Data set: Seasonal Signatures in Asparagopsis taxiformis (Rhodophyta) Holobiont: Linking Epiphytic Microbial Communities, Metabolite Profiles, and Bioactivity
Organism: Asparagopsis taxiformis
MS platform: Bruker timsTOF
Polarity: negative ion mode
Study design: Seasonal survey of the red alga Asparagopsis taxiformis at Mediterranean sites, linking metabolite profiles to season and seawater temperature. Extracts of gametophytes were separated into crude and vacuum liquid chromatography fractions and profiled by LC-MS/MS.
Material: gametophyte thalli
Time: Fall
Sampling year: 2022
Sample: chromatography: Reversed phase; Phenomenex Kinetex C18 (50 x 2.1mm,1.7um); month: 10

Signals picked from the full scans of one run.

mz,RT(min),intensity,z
170.8452,7.40,5.5e3,-
576.7161,7.40,2.1e3,-
312.8230,7.40,1.2e3,-
244.9065,7.40,1.1e3,-
174.8412,7.42,5.3e3,-
225.1864,7.42,4.0e3,-
405.8813,7.42,2.0e3,-
442.7425,7.42,2.0e3,-
423.1007,7.45,3.5e3,-
421.1026,7.45,2.6e3,-
453.9384,7.45,2.2e3,-
544.7297,7.45,1.8e3,-
519.2717,7.47,4.8e3,-
650.5713,7.47,2.7e3,-
487.2454,7.47,2.0e3,-
136.8919,7.47,1.9e3,-
648.5742,7.49,1.7e3,-
490.6470,7.49,1.4e3,-
213.1861,7.51,4.6e3,-
652.5697,7.51,3.0e3,-
422.6572,7.51,1.6e3,-
158.9395,7.51,1.3e3,-
540.6616,7.53,6.0e3,-
796.4532,7.53,4.9e3,-
630.6074,7.53,4.8e3,-
792.4573,7.53,3.0e3,-
798.4520,7.53,2.9e3,-
276.7997,7.53,2.8e3,-
748.5079,7.53,2.4e3,-
534.6682,7.53,2.3e3,-
654.5673,7.53,1.8e3,-
638.5998,7.53,1.7e3,-
492.6450,7.53,1.7e3,-
416.6641,7.53,1.6e3,-
794.4556,7.55,4.4e3,-
496.6718,7.55,4.1e3,-
492.6758,7.55,4.0e3,-
750.5062,7.55,2.7e3,-
752.5042,7.55,2.4e3,-
542.6598,7.55,1.7e3,-
